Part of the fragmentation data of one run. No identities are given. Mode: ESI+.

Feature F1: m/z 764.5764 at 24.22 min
mz <- c(495.332, 497.481, 617.630, 621.769, 623.723, 640.679, 643.651, 644.732, 663.601, 665.658, 666.654, 721.769, 745.610, 746.641)
i <- c(25, 7, 9, 10, 34, 100, 30, 39, 9, 45, 68, 22, 33, 32)

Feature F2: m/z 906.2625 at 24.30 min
mz <- c(149.045, 167.055, 221.084, 225.043, 239.096, 281.051, 285.010, 299.062, 341.019, 355.070, 359.029, 415.035, 418.997, 429.089)
i <- c(46, 16, 47, 63, 49, 16, 36, 58, 31, 100, 97, 24, 18, 30)

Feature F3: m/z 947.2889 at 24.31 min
mz <- c(505.292, 579.316, 580.361, 645.760, 689.764, 803.800, 804.764, 831.726, 860.018, 865.714, 887.102, 887.943, 896.610, 900.558)
i <- c(25, 42, 29, 23, 27, 39, 32, 17, 18, 51, 100, 28, 19, 18)

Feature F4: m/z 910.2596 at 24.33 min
mz <- c(281.110, 283.066, 341.075, 342.073, 343.062, 355.092, 356.197, 357.100, 358.058, 429.059, 430.074, 431.087, 432.092, 433.178)
i <- c(19, 12, 32, 13, 30, 24, 24, 56, 20, 35, 56, 100, 46, 27)

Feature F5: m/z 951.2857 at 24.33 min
mz <- c(430.416, 582.074, 669.647, 840.801, 866.832, 891.739, 892.782, 893.763, 894.543, 901.738, 933.646, 936.608)
i <- c(3, 2, 5, 3, 19, 4, 64, 100, 3, 6, 5, 5)

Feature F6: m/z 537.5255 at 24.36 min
mz <- c(99.110, 113.148, 123.167, 137.183, 141.136, 155.202, 183.235, 225.181, 239.254, 257.289, 263.313, 280.053, 281.234, 297.300)
i <- c(12, 13, 9, 5, 28, 30, 6, 35, 25, 12, 39, 6, 100, 47)

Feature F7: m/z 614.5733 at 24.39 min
mz <- c(90.107, 109.004, 116.139, 184.072, 244.872, 264.268, 419.501, 431.051, 477.324, 537.075, 537.404)
i <- c(45, 47, 48, 91, 57, 100, 55, 57, 57, 55, 61)

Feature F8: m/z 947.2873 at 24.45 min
mz <- c(641.569, 708.576, 709.425, 819.107, 827.642, 837.349, 864.980, 886.813, 887.766, 888.580, 901.761, 902.622, 928.450, 929.822)
i <- c(14, 100, 39, 24, 17, 12, 29, 37, 20, 23, 42, 18, 34, 20)

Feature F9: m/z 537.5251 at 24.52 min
mz <- c(99.041, 113.104, 127.098, 137.151, 141.187, 155.175, 169.160, 225.282, 257.312, 263.326, 281.295, 299.348, 519.667, 520.457)
i <- c(15, 19, 15, 9, 21, 30, 24, 26, 9, 35, 100, 12, 14, 8)

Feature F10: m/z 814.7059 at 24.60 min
mz <- c(123.939, 184.074, 185.079, 264.269, 265.272, 266.277, 292.789, 411.958, 544.015, 592.762, 622.973, 652.306, 773.341, 800.396)
i <- c(4, 100, 4, 27, 22, 9, 4, 4, 3, 4, 4, 4, 4, 4)

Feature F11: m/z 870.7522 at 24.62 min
mz <- c(184.058, 632.656, 650.615, 793.402, 794.711, 795.413, 810.978, 812.539)
i <- c(11, 23, 9, 2, 100, 3, 4, 39)

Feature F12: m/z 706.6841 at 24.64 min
mz <- c(184.040, 327.231, 437.206, 453.171, 454.294, 541.390, 566.232, 579.373, 580.474, 630.746, 646.623, 648.566, 675.805, 688.609)
i <- c(6, 3, 3, 6, 12, 4, 6, 36, 100, 11, 4, 8, 5, 9)

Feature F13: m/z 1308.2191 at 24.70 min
mz <- c(611.410, 1098.946, 1143.343, 1187.246, 1194.498, 1216.688, 1217.697, 1246.178, 1289.538, 1291.302)
i <- c(15, 85, 87, 100, 12, 51, 60, 92, 54, 29)

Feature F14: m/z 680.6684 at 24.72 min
mz <- c(239.281, 324.351, 339.317, 466.375, 468.369, 538.689, 568.778, 604.656, 620.690, 622.677, 625.140, 662.699, 663.617, 674.511)
i <- c(7, 16, 6, 9, 7, 7, 9, 26, 49, 31, 10, 100, 66, 7)

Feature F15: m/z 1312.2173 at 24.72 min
mz <- c(810.448, 1163.278, 1189.940, 1191.058, 1250.967, 1279.113)
i <- c(100, 11, 93, 45, 30, 26)

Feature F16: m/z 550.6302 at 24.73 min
mz <- c(550.654)
i <- c(100)

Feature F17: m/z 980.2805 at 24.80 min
mz <- c(149.045, 167.056, 221.085, 225.044, 239.096, 281.052, 285.010, 299.062, 300.063, 355.071, 356.071, 359.029, 360.029, 415.038)
i <- c(69, 45, 57, 66, 62, 37, 34, 100, 39, 67, 37, 92, 52, 28)

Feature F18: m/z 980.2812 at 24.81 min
mz <- c(149.045, 167.056, 221.085, 225.044, 239.096, 281.052, 285.010, 299.063, 341.019, 344.977, 355.071, 359.030, 415.038, 429.092)
i <- c(55, 31, 56, 58, 54, 35, 33, 100, 32, 23, 87, 96, 41, 21)

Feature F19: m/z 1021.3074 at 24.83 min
mz <- c(430.294, 577.671, 711.514, 712.696, 725.497, 733.544, 803.552, 838.857, 960.860, 962.709, 963.431, 973.832, 986.185, 1003.858)
i <- c(17, 18, 100, 21, 15, 21, 13, 15, 16, 14, 16, 19, 22, 21)

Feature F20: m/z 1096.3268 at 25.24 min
mz <- c(423.363, 430.225, 786.824, 824.775, 856.515, 980.358, 995.989, 1009.110, 1029.409, 1036.459, 1037.419, 1076.050, 1077.058, 1079.301)
i <- c(41, 45, 47, 23, 47, 52, 64, 29, 28, 22, 25, 100, 27, 40)

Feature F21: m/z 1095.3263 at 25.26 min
mz <- c(477.356, 513.442, 785.637, 786.746, 836.700, 879.320, 912.010, 953.888, 1010.564, 1032.150, 1064.196, 1065.586, 1074.901, 1078.044)
i <- c(10, 25, 100, 13, 8, 9, 31, 18, 14, 17, 16, 13, 47, 19)

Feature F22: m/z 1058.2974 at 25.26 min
mz <- c(266.995, 269.039, 281.159, 282.212, 283.150, 343.199, 355.158, 356.171, 357.201, 358.254, 429.149, 430.205, 431.158, 505.172)
i <- c(32, 28, 51, 35, 46, 35, 85, 93, 100, 43, 36, 31, 53, 37)

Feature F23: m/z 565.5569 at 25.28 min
mz <- c(113.138, 123.136, 127.119, 141.096, 155.105, 169.198, 183.205, 197.232, 211.124, 239.261, 253.159, 281.249, 297.252, 309.245)
i <- c(16, 7, 24, 29, 39, 26, 32, 24, 11, 21, 46, 17, 55, 100)

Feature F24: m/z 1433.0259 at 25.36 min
mz <- c(798.699, 825.442, 843.558, 844.515, 853.557, 854.515, 857.815, 871.436, 872.663, 885.378, 886.488, 1071.022, 1268.696, 1375.260)
i <- c(24, 46, 21, 23, 26, 42, 27, 34, 100, 57, 64, 26, 20, 27)

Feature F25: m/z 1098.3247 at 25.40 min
mz <- c(755.470, 915.910, 1016.043, 1037.907, 1038.871, 1039.891, 1040.899, 1041.700, 1062.095, 1065.719, 1074.888, 1076.929, 1080.021, 1081.387)
i <- c(9, 16, 10, 26, 11, 68, 100, 12, 11, 11, 10, 9, 14, 25)

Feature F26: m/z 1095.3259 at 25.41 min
mz <- c(491.326, 724.553, 785.708, 812.831, 977.610, 1013.584, 1027.026, 1035.747, 1036.843, 1037.921, 1074.945, 1075.926, 1076.777, 1077.870)
i <- c(34, 44, 37, 39, 34, 38, 29, 69, 100, 78, 28, 47, 40, 84)

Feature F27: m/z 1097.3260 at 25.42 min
mz <- c(521.295, 769.821, 773.634, 775.342, 885.788, 944.612, 1015.017, 1036.804, 1037.659, 1038.823, 1039.928, 1064.908, 1079.014, 1079.775)
i <- c(29, 31, 30, 26, 34, 30, 100, 96, 73, 37, 55, 33, 83, 29)

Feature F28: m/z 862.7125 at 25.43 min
mz <- c(95.856, 95.862, 95.967, 146.982, 184.074, 185.077, 186.078, 775.521, 862.715)
i <- c(4, 1, 2, 1, 14, 2, 1, 1, 100)

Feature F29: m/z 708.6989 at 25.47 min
mz <- c(304.262, 409.427, 428.215, 536.671, 632.716, 648.481, 650.677, 651.503, 659.767, 673.947, 675.779, 676.660, 690.574, 691.538)
i <- c(9, 11, 21, 10, 71, 43, 100, 11, 17, 19, 16, 25, 40, 10)

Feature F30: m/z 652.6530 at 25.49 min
mz <- c(338.330, 339.387, 340.374, 616.695, 634.594, 635.496)
i <- c(11, 3, 11, 3, 100, 4)

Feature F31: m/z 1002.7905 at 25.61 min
mz <- c(476.393, 605.892, 738.671, 766.606, 819.263, 819.932, 920.865, 934.952, 942.948, 943.913, 970.683, 983.923, 984.807, 985.749)
i <- c(10, 8, 21, 15, 6, 6, 9, 11, 9, 12, 8, 100, 86, 22)

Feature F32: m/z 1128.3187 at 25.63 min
mz <- c(149.045, 167.056, 221.085, 225.043, 239.096, 281.052, 285.011, 299.063, 341.019, 344.977, 355.071, 359.029, 415.038, 429.089)
i <- c(56, 35, 56, 74, 57, 27, 47, 100, 29, 19, 94, 94, 28, 23)

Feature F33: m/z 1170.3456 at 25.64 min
mz <- c(444.497, 743.353, 1030.663, 1053.689, 1103.761, 1107.946, 1109.114, 1112.273, 1119.947, 1127.706, 1153.110, 1153.965, 1158.776, 1161.767)
i <- c(40, 10, 100, 45, 38, 30, 36, 22, 45, 20, 19, 35, 8, 12)

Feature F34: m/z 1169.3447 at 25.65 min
mz <- c(491.354, 586.506, 945.872, 1028.396, 1052.399, 1085.915, 1128.579)
i <- c(27, 14, 48, 100, 53, 38, 29)

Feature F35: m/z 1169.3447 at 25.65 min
mz <- c(478.112, 890.867, 1050.962, 1051.935, 1086.441, 1087.446, 1109.718, 1110.349, 1111.044, 1112.607, 1135.697, 1150.854, 1152.128, 1153.018)
i <- c(100, 65, 81, 58, 64, 79, 44, 85, 29, 28, 58, 94, 28, 69)

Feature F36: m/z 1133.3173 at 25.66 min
mz <- c(281.058, 283.041, 342.040, 343.080, 355.117, 356.094, 357.128, 358.092, 429.154, 430.185, 431.146, 432.141, 433.174, 1050.907)
i <- c(38, 28, 32, 29, 47, 46, 92, 41, 57, 59, 100, 58, 32, 32)

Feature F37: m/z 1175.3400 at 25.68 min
mz <- c(326.004, 327.003, 354.920, 499.440, 570.442, 571.596, 845.764, 971.858, 1017.278, 1039.665, 1089.952, 1093.780, 1115.702, 1157.180)
i <- c(48, 59, 52, 76, 73, 69, 56, 54, 44, 100, 44, 43, 68, 54)

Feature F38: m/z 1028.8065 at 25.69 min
mz <- c(504.509, 746.570, 764.624, 792.620, 845.695, 946.662, 968.717, 970.915, 982.687, 995.838, 996.878, 998.378, 999.026, 1010.532)
i <- c(11, 12, 68, 18, 20, 12, 18, 9, 12, 100, 92, 12, 20, 13)

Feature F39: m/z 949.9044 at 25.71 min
mz <- c(268.323, 399.686, 605.750, 606.375)
i <- c(3, 100, 82, 33)

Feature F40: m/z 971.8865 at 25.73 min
mz <- c(634.674, 840.930, 895.990, 940.008, 940.989, 953.957, 955.059)
i <- c(2, 4, 4, 100, 38, 4, 2)

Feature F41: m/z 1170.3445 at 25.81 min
mz <- c(568.363, 581.911, 605.620, 643.740, 837.664, 919.510, 920.433, 1077.016, 1111.951, 1112.956, 1137.138, 1138.584, 1153.967, 1154.849)
i <- c(33, 29, 24, 28, 28, 100, 42, 20, 54, 38, 44, 30, 72, 23)

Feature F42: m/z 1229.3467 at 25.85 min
mz <- c(881.750, 891.549, 922.627, 923.767, 949.946, 1065.409, 1090.135, 1148.827, 1170.313, 1171.154, 1172.449, 1211.313, 1212.180, 1213.168)
i <- c(55, 28, 28, 100, 20, 19, 19, 32, 28, 31, 25, 39, 44, 60)

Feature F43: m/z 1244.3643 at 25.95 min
mz <- c(802.721, 803.552, 896.844, 904.492, 905.509, 923.732, 961.468, 1112.082, 1118.793, 1184.392, 1189.875, 1224.858, 1225.987, 1227.030)
i <- c(24, 34, 36, 20, 27, 51, 16, 16, 16, 17, 16, 44, 78, 100)

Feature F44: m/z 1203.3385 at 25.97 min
mz <- c(149.045, 167.056, 221.085, 225.044, 239.095, 281.051, 285.011, 299.063, 300.061, 341.019, 344.976, 355.071, 359.030, 360.030)
i <- c(55, 29, 61, 64, 57, 34, 46, 100, 27, 24, 26, 67, 92, 32)

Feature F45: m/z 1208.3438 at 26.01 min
mz <- c(281.091, 282.013, 343.072, 355.093, 356.053, 357.110, 430.118, 431.070, 432.094, 433.106, 504.131, 505.207, 506.128, 507.100)
i <- c(39, 44, 45, 65, 40, 68, 56, 100, 56, 58, 37, 37, 56, 40)

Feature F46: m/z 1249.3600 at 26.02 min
mz <- c(281.059, 600.304, 623.545, 660.333, 995.924, 1067.818, 1073.284, 1124.442, 1133.973, 1161.172, 1181.005, 1191.808, 1209.745, 1224.802)
i <- c(84, 51, 34, 37, 76, 100, 56, 36, 59, 32, 59, 29, 95, 54)

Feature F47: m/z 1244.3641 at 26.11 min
mz <- c(747.321, 861.826, 896.958, 949.874, 975.439, 1113.936, 1160.140, 1162.120, 1162.752, 1176.871, 1180.807, 1186.061, 1219.364, 1227.143)
i <- c(59, 59, 47, 54, 76, 55, 49, 100, 76, 54, 76, 66, 67, 69)

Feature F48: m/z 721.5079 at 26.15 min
mz <- c(183.991, 364.332, 365.293, 397.324, 469.278, 493.503, 594.466, 595.339, 623.567, 653.178, 661.186, 663.374, 702.819, 703.775)
i <- c(3, 4, 2, 5, 8, 2, 4, 100, 4, 3, 3, 6, 8, 6)

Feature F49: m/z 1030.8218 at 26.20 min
mz <- c(504.349, 522.461, 748.518, 766.680, 847.824, 948.776, 962.768, 970.769, 971.773, 972.640, 988.891, 999.761, 1000.823, 1012.760)
i <- c(38, 26, 42, 100, 13, 61, 39, 39, 37, 19, 12, 19, 13, 55)

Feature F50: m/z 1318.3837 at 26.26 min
mz <- c(606.659, 983.990, 994.751, 1300.201, 1301.083)
i <- c(29, 31, 15, 29, 100)

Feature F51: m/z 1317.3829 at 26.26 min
mz <- c(270.957, 905.741, 1065.627, 1109.668, 1206.590, 1226.924, 1257.223, 1261.929, 1267.124, 1273.643, 1298.995)
i <- c(3, 26, 25, 29, 6, 25, 59, 37, 9, 92, 100)

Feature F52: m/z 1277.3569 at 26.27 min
mz <- c(267.021, 281.028, 324.991, 341.022, 342.111, 355.077, 356.066, 357.086, 429.057, 430.132, 431.110, 503.060, 504.188, 505.137)
i <- c(22, 52, 16, 47, 20, 100, 53, 34, 85, 43, 44, 49, 24, 15)

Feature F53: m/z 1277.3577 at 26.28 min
mz <- c(281.101, 282.107, 325.090, 341.069, 342.120, 355.074, 356.129, 415.191, 416.087, 429.118, 430.073, 503.119, 504.215, 1243.063)
i <- c(47, 22, 14, 55, 12, 100, 41, 15, 13, 97, 53, 25, 48, 12)

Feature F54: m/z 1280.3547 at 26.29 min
mz <- c(281.023, 282.029, 341.067, 342.114, 343.042, 355.035, 356.146, 357.133, 429.160, 430.120, 431.177, 432.176, 503.225, 505.214)
i <- c(50, 27, 34, 29, 31, 100, 29, 51, 90, 30, 67, 28, 35, 77)

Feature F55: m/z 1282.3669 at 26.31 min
mz <- c(357.072, 433.263)
i <- c(94, 100)

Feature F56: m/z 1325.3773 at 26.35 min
mz <- c(970.156, 984.248, 1167.367, 1192.774, 1264.952, 1269.056, 1280.528, 1281.362, 1288.823, 1307.242, 1308.328, 1320.015)
i <- c(28, 37, 27, 10, 11, 7, 18, 17, 11, 100, 4, 11)

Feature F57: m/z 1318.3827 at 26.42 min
mz <- c(682.318, 1256.377, 1259.054, 1273.599, 1274.672, 1300.575)
i <- c(3, 27, 8, 21, 5, 100)

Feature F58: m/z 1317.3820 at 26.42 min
mz <- c(714.539, 872.633, 900.659, 1021.083, 1033.388, 1227.028, 1257.987, 1264.899, 1267.238, 1274.141, 1281.234, 1299.187, 1300.153, 1308.407)
i <- c(28, 10, 10, 17, 14, 10, 13, 16, 42, 12, 40, 100, 14, 12)

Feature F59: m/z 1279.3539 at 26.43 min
mz <- c(341.056, 342.967, 355.180, 356.067, 357.076, 429.164, 430.136, 503.356, 504.297, 505.155, 966.905, 1196.647, 1236.990, 1261.971)
i <- c(66, 46, 62, 35, 100, 70, 51, 31, 61, 45, 32, 38, 33, 57)

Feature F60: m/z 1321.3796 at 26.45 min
mz <- c(1016.031, 1068.991, 1091.899, 1163.103, 1195.100, 1263.219, 1263.971, 1274.837, 1277.231, 1292.891, 1303.019, 1303.998, 1304.720, 1306.301)
i <- c(22, 14, 35, 13, 19, 35, 11, 13, 21, 30, 100, 50, 17, 45)

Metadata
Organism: Homo sapiens
MS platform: LTQ Orbitrap Velos
Sample: strain: HEK293T; time: 48 h; treatment: viral protein NSP1 plasmid; material: cells
Title: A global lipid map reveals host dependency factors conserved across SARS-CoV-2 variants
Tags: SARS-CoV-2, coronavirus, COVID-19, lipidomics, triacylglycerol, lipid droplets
